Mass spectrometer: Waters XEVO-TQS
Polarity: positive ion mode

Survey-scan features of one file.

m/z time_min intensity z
800.111 4.45 8.2e6 -
570.451 4.45 8.1e6 -
460.095 4.45 7.6e6 -
799.663 4.46 1.1e7 -
761.003 4.46 8.6e6 -
800.175 4.46 8.3e6 -
306.012 4.46 8.0e6 -
144.683 4.48 1.2e7 -
145.131 4.48 1.1e7 -
401.907 4.48 1.0e7 -
687.075 4.48 1.0e7 -
760.491 4.48 9.7e6 -
91.223 4.48 7.3e6 -
144.875 4.50 1.2e7 -
178.550 4.53 9.5e6 -
833.586 4.55 1.1e7 -
358.633 4.55 1.1e7 -
358.505 4.55 8.9e6 -
686.883 4.57 1.1e7 -
144.811 4.59 1.2e7 -
459.903 4.59 9.5e6 -
709.990 4.60 9.2e6 -
833.522 4.60 8.6e6 -
798.383 4.62 9.6e6 -
833.394 4.62 9.0e6 -
387.760 4.62 8.1e6 -
799.727 4.64 9.6e6 -
306.204 4.64 9.3e6 -
306.140 4.64 9.0e6 -
799.599 4.66 1.0e7 -
686.691 4.66 9.7e6 -
516.554 4.67 9.0e6 -
91.159 4.67 9.0e6 -
686.563 4.69 1.0e7 -
686.435 4.69 9.5e6 -
834.034 4.71 9.4e6 -
358.890 4.71 7.8e6 -
358.441 4.73 9.8e6 -
305.820 4.73 9.6e6 -
358.825 4.76 8.7e6 -
750.506 4.76 8.1e6 -
751.402 4.80 8.9e6 -
800.111 4.80 8.9e6 -
534.157 4.80 8.2e6 -
335.204 4.80 8.1e6 -
516.362 4.82 1.1e7 -
516.106 4.82 9.4e6 -
800.175 4.82 8.3e6 -
834.098 4.82 8.1e6 -
610.329 4.82 7.8e6 -
325.857 4.83 9.2e6 -
687.075 4.85 1.1e7 -
516.490 4.85 1.0e7 -
178.550 4.89 1.0e7 -
751.338 4.89 8.7e6 -
402.548 4.90 9.6e6 -
305.948 4.92 8.5e6 -
798.383 4.94 9.1e6 -
610.393 4.96 9.5e6 -
686.691 4.96 9.1e6 -
609.561 4.96 8.6e6 -
833.394 4.99 1.1e7 -
709.925 5.01 9.6e6 -
578.196 5.01 8.4e6 -
800.175 5.06 9.6e6 -
306.140 5.06 8.3e6 -
388.656 5.08 9.5e6 -
799.471 5.10 1.2e7 -
761.195 5.10 8.3e6 -
270.226 5.13 1.2e7 -
833.650 5.15 1.0e7 -
534.093 5.15 1.0e7 -
516.106 5.15 9.3e6 -
834.162 5.15 9.1e6 -
534.221 5.15 8.3e6 -
516.042 5.17 1.0e7 -
305.820 5.17 9.9e6 -
799.535 5.19 1.2e7 -
516.298 5.19 9.2e6 -
145.131 5.19 8.7e6 -
710.054 5.20 1.1e7 -
578.324 5.20 9.9e6 -
331.555 5.22 1.1e7 -
516.170 5.22 1.0e7 -
751.402 5.22 8.0e6 -
687.139 5.24 9.9e6 -
118.049 5.24 9.0e6 -
751.338 5.26 9.6e6 -
516.490 5.27 9.0e6 -
269.458 5.29 1.1e7 -
799.855 5.33 1.1e7 -
710.310 5.33 1.0e7 -
610.329 5.33 9.7e6 -
515.978 5.34 1.2e7 -
834.162 5.34 1.0e7 -
534.221 5.34 9.8e6 -
610.265 5.36 1.1e7 -
334.820 5.36 1.1e7 -
686.691 5.36 1.1e7 -
709.862 5.36 1.0e7 -
